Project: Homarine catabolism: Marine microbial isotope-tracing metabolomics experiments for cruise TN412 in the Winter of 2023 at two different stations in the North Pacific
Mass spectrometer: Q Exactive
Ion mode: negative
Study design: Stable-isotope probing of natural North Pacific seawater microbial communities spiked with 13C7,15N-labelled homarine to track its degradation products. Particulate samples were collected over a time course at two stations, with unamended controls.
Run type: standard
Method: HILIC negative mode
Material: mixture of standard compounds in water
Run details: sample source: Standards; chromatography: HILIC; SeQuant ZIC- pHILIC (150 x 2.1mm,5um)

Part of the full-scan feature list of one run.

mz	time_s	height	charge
146.024	1411	5.2e4	-
256.236	1411	6.0e4	-
169.098	1411	5.7e4	-
294.924	1411	3.2e4	-
195.052	1413	5.3e4	-
88.039	1413	5.1e4	-
283.630	1413	4.8e4	-
136.014	1413	4.4e4	-
199.062	1413	3.9e4	-
76.969	1414	6.8e4	-
160.062	1414	5.6e4	-
93.045	1414	4.6e4	-
214.951	1414	4.6e4	-
108.044	1414	3.9e4	-
88.003	1414	3.7e4	-
214.080	1415	1.7e5	-
206.068	1415	4.3e4	-
156.056	1416	4.2e4	-
314.911	1417	9.0e4	-
204.089	1417	6.0e4	-
228.089	1417	5.9e4	-
194.924	1417	5.2e4	-
111.936	1417	4.8e4	-
185.046	1417	4.6e4	-
148.112	1417	4.6e4	-
146.054	1417	4.3e4	-
230.105	1417	4.3e4	-
117.045	1417	3.3e4	-
158.071	1417	2.7e4	-
61.004	1418	7.6e4	-
200.057	1419	5.2e4	-
107.043	1420	1.8e5	-
237.915	1420	5.1e4	-
122.987	1421	5.3e4	-
137.940	1422	1.1e5	-
199.170	1422	6.2e4	-
207.052	1422	5.6e4	-
157.086	1422	3.5e4	-
143.070	1423	6.1e4	-
78.958	1423	5.8e4	-
108.039	1423	5.2e4	-
214.081	1424	1.8e5	-
171.102	1424	3.9e4	-
121.003	1425	4.6e4	-
96.959	1425	4.4e4	-
153.041	1425	4.0e4	-
112.003	1426	6.9e4	-
217.073	1426	5.9e4	-
184.062	1426	5.4e4	-
244.084	1426	4.6e4	-
120.019	1427	1.9e5	-
112.039	1427	1.1e5	-
163.051	1427	5.3e4	-
139.062	1427	4.9e4	-
260.937	1428	7.3e4	-
143.035	1428	5.5e4	-
214.081	1429	1.8e5	-
61.027	1429	8.4e4	-
228.070	1429	7.0e4	-
148.112	1429	4.9e4	-
211.279	1429	4.8e4	-
99.027	1430	7.3e4	-
96.044	1430	6.4e4	-
219.088	1430	6.4e4	-
93.028	1431	3.8e4	-
110.037	1432	5.8e4	-
166.025	1432	5.7e4	-
148.025	1432	5.3e4	-
230.068	1432	4.7e4	-
113.023	1433	4.5e4	-
109.941	1434	7.7e4	-
176.082	1434	6.0e4	-
142.061	1434	5.8e4	-
156.056	1435	6.1e4	-
161.083	1435	5.3e4	-
95.060	1435	4.7e4	-
109.023	1435	4.4e4	-
300.905	1435	4.3e4	-
294.937	1435	8.8e4	-
160.062	1435	6.4e4	-
102.027	1435	5.7e4	-
125.071	1435	5.1e4	-
212.017	1435	5.0e4	-
234.945	1435	3.7e4	-
61.002	1436	1.1e5	-
78.958	1436	4.7e4	-
212.876	1436	4.3e4	-
234.957	1437	1.1e5	-
122.043	1437	7.3e4	-
61.036	1437	7.0e4	-
174.030	1437	6.2e4	-
185.046	1437	4.5e4	-
174.042	1437	4.4e4	-
208.084	1437	3.4e4	-
160.964	1438	8.7e4	-
84.044	1438	6.1e4	-
184.062	1438	6.0e4	-
244.084	1438	4.9e4	-
233.068	1438	4.5e4	-
118.004	1438	4.3e4	-
208.073	1438	4.1e4	-
163.025	1438	4.0e4	-
366.901	1439	7.3e4	-
197.068	1439	5.0e4	-
96.032	1439	4.9e4	-
246.100	1439	4.5e4	-
204.089	1441	5.4e4	-
223.083	1441	5.0e4	-
184.072	1443	4.9e4	-
185.046	1443	4.8e4	-
191.093	1444	7.7e4	-
326.909	1444	5.7e4	-
256.236	1444	4.2e4	-
80.916	1444	4.0e4	-
99.044	1444	4.0e4	-
148.112	1444	3.7e4	-
134.985	1445	1.8e5	-
119.035	1445	7.9e4	-
328.880	1445	6.3e4	-
138.038	1445	5.9e4	-
109.014	1445	5.8e4	-
171.041	1445	5.6e4	-
106.016	1445	4.8e4	-
88.039	1445	4.6e4	-
147.019	1445	4.0e4	-
140.965	1446	4.8e4	-
343.892	1446	4.3e4	-
128.046	1447	7.2e4	-
248.079	1447	6.8e4	-
364.875	1447	4.9e4	-
142.025	1447	4.4e4	-
91.039	1447	4.9e4	-
126.066	1447	3.2e4	-
130.014	1448	6.5e4	-
156.056	1448	4.7e4	-
158.046	1448	4.0e4	-
400.868	1449	1.7e5	-
372.894	1449	1.3e5	-
90.018	1449	6.0e4	-
262.908	1449	5.8e4	-
169.051	1449	4.2e4	-
61.115	1450	2.0e5	-
214.081	1450	1.8e5	-
294.904	1450	1.7e5	-
334.897	1450	1.7e5	-
240.950	1450	6.4e4	-
292.908	1450	5.9e4	-
438.866	1451	9.3e4	-
376.878	1451	7.0e4	-
506.833	1451	5.8e4	-
440.861	1451	5.7e4	-
478.858	1452	7.2e4	-
77.013	1452	4.4e4	-
174.078	1452	3.5e4	-
162.041	1452	3.3e4	-
147.056	1453	7.3e4	-
96.044	1453	6.9e4	-
83.000	1453	5.3e4	-
96.987	1453	4.9e4	-
131.045	1453	4.3e4	-
108.008	1453	3.5e4	-
144.975	1454	1.9e5	-
332.901	1454	1.1e5	-
291.896	1454	5.2e4	-
398.873	1454	4.2e4	-
227.057	1454	4.0e4	-
306.922	1455	9.7e4	-
268.925	1455	7.4e4	-
88.039	1455	6.4e4	-
406.869	1455	4.6e4	-
229.073	1455	4.5e4	-
84.990	1455	3.7e4	-
228.070	1456	6.6e4	-
96.032	1456	5.0e4	-
112.027	1456	4.6e4	-
323.896	1456	3.8e4	-
61.988	1457	5.0e4	-
96.996	1458	6.6e4	-
142.025	1458	5.0e4	-
167.065	1458	3.5e4	-
204.088	1459	4.9e4	-
195.088	1459	4.6e4	-
343.892	1459	4.2e4	-
184.036	1459	3.9e4	-
128.046	1460	5.4e4	-
110.037	1460	5.2e4	-
283.630	1460	4.0e4	-
219.052	1460	4.0e4	-
393.867	1460	3.3e4	-
166.957	1461	1.6e5	-
148.025	1461	5.1e4	-
146.054	1461	4.6e4	-
80.011	1462	7.0e4	-
115.003	1462	5.8e4	-
113.023	1462	5.4e4	-
260.937	1463	6.2e4	-
154.959	1463	5.5e4	-
194.952	1463	4.8e4	-
222.915	1466	8.7e4	-
184.967	1466	4.1e4	-
163.051	1468	1.8e5	-
74.993	1468	1.4e5	-
231.089	1468	7.6e4	-
61.036	1468	7.1e4	-
99.044	1468	4.7e4	-
136.014	1469	1.8e5	-
149.054	1469	1.5e5	-
200.057	1469	1.4e5	-
92.013	1469	1.3e5	-
246.100	1469	1.1e5	-
233.068	1469	1.0e5	-
226.073	1469	9.0e4	-
156.056	1469	7.8e4	-
146.046	1469	6.3e4	-
106.015	1469	5.2e4	-
132.019	1470	1.9e5	-
221.068	1470	1.9e5	-
94.040	1470	1.9e5	-
115.050	1470	1.8e5	-
172.062	1470	1.7e5	-
218.068	1470	1.4e5	-
181.073	1470	1.3e5	-
142.025	1470	1.3e5	-
183.041	1470	1.2e5	-
219.052	1470	1.0e5	-
176.082	1470	9.9e4	-
178.073	1470	9.2e4	-
174.078	1470	8.1e4	-
186.052	1470	7.5e4	-
141.049	1470	4.7e4	-
190.073	1471	1.8e5	-
201.078	1471	1.8e5	-
96.056	1471	1.7e5	-
146.071	1471	1.6e5	-
176.057	1471	1.4e5	-
130.014	1471	1.4e5	-
196.072	1471	1.4e5	-
204.089	1471	1.4e5	-
223.083	1471	1.2e5	-
199.062	1471	1.2e5	-
188.046	1471	1.1e5	-
179.046	1471	1.1e5	-
139.062	1471	1.0e5	-
122.071	1471	9.7e4	-
153.049	1471	9.4e4	-
164.065	1471	9.4e4	-
225.063	1471	8.7e4	-
186.067	1471	7.1e4	-
125.046	1471	7.0e4	-
163.025	1471	6.6e4	-
73.040	1471	6.6e4	-
185.083	1471	6.4e4	-
151.033	1471	6.3e4	-
229.073	1471	6.1e4	-
118.029	1471	5.9e4	-
150.049	1471	5.7e4	-
173.056	1471	3.9e4	-
118.004	1472	1.1e5	-
84.021	1472	9.5e4	-
103.029	1472	8.2e4	-
176.065	1472	7.2e4	-
128.009	1472	6.7e4	-
155.057	1472	5.8e4	-
165.066	1473	1.1e5	-
75.019	1473	7.0e4	-
162.078	1473	6.9e4	-
163.070	1473	6.4e4	-
146.024	1473	5.6e4	-
137.940	1473	5.4e4	-
192.089	1473	5.2e4	-
208.084	1474	5.0e4	-
207.088	1474	1.5e5	-
80.013	1474	1.5e5	-
126.038	1474	1.3e5	-
135.038	1474	1.2e5	-
71.024	1474	9.4e4	-
184.062	1474	8.5e4	-
234.100	1474	8.5e4	-
191.093	1474	8.2e4	-
147.019	1474	7.9e4	-
193.036	1474	7.6e4	-
175.026	1474	6.5e4	-
100.022	1474	6.4e4	-
145.025	1474	6.1e4	-
108.056	1475	1.9e5	-
192.077	1475	1.6e5	-
164.082	1475	1.3e5	-
153.066	1475	1.3e5	-
157.061	1475	1.2e5	-
103.003	1475	1.0e5	-
198.078	1475	8.1e4	-
215.068	1475	6.5e4	-
169.098	1475	6.0e4	-
186.078	1476	1.1e5	-
119.035	1476	1.1e5	-
61.998	1476	1.1e5	-
178.025	1476	1.0e5	-
61.027	1476	1.0e5	-
174.030	1476	9.7e4	-
114.030	1476	9.5e4	-
61.988	1476	8.4e4	-
151.070	1476	7.3e4	-
201.041	1476	5.7e4	-
124.003	1477	7.4e4	-
140.054	1477	6.7e4	-
97.028	1477	6.1e4	-
90.018	1478	1.0e5	-
260.937	1478	6.7e4	-
160.964	1478	5.8e4	-
125.054	1479	6.4e4	-
260.079	1479	5.3e4	-
117.020	1480	1.3e5	-
108.044	1480	1.2e5	-
156.942	1480	1.1e5	-
167.065	1480	7.4e4	-
230.105	1480	7.4e4	-
262.095	1480	6.7e4	-
155.057	1480	5.8e4	-
124.022	1480	5.6e4	-
256.236	1480	5.4e4	-
171.041	1481	1.4e5	-
158.046	1481	7.5e4	-
136.039	1481	7.0e4	-
61.036	1481	6.9e4	-
80.000	1481	5.7e4	-
240.950	1481	5.6e4	-
107.011	1482	6.1e4	-
212.131	1483	5.9e4	-
148.025	1484	6.5e4	-
123.030	1485	1.9e5	-
268.925	1485	6.6e4	-
61.004	1485	6.6e4	-
90.018	1486	1.1e5	-
70.029	1486	9.7e4	-
108.008	1486	7.7e4	-
102.027	1486	4.4e4	-
121.003	1486	1.2e5	-
148.014	1486	8.8e4	-
156.056	1486	7.2e4	-
152.034	1486	5.8e4	-
82.048	1486	5.1e4	-
167.057	1488	2.0e5	-
199.170	1488	7.7e4	-
227.058	1488	7.1e4	-
226.889	1488	6.7e4	-
259.095	1488	6.5e4	-
137.054	1488	2.0e5	-
99.027	1488	1.4e5	-
142.040	1488	1.1e5	-
77.013	1488	8.8e4	-
178.025	1488	7.4e4	-
104.034	1488	7.3e4	-
225.063	1488	7.0e4	-
163.070	1488	6.6e4	-
142.014	1488	6.1e4	-
216.052	1488	5.9e4	-
165.030	1489	1.5e5	-
207.052	1489	1.4e5	-
64.018	1489	9.4e4	-
106.016	1489	8.6e4	-
196.036	1489	7.6e4	-
210.052	1489	7.3e4	-
188.057	1490	1.9e5	-
174.067	1490	1.8e5	-
235.084	1490	1.4e5	-
216.089	1490	1.3e5	-
184.072	1490	1.3e5	-
135.067	1490	1.3e5	-
125.071	1490	1.3e5	-
169.061	1490	1.2e5	-
206.068	1490	1.2e5	-
184.036	1490	1.0e5	-
144.019	1490	1.0e5	-
82.016	1490	1.0e5	-
146.054	1490	6.8e4	-
162.041	1490	6.6e4	-
118.013	1490	6.3e4	-
124.998	1490	5.7e4	-
172.051	1491	1.7e5	-
168.077	1491	1.6e5	-
154.025	1491	1.6e5	-
160.062	1491	1.4e5	-
230.068	1491	1.3e5	-
153.041	1491	1.2e5	-
140.034	1491	1.1e5	-
197.068	1491	1.1e5	-
95.060	1491	1.1e5	-
208.073	1491	1.1e5	-
161.035	1491	1.1e5	-
185.046	1491	1.1e5	-
173.083	1491	1.1e5	-
159.040	1491	1.1e5	-
204.053	1491	9.7e4	-
112.027	1491	9.7e4	-
211.083	1491	9.7e4	-
143.035	1491	9.6e4	-
195.088	1491	9.2e4	-
231.089	1491	8.1e4	-
126.066	1491	7.8e4	-
260.079	1491	7.7e4	-
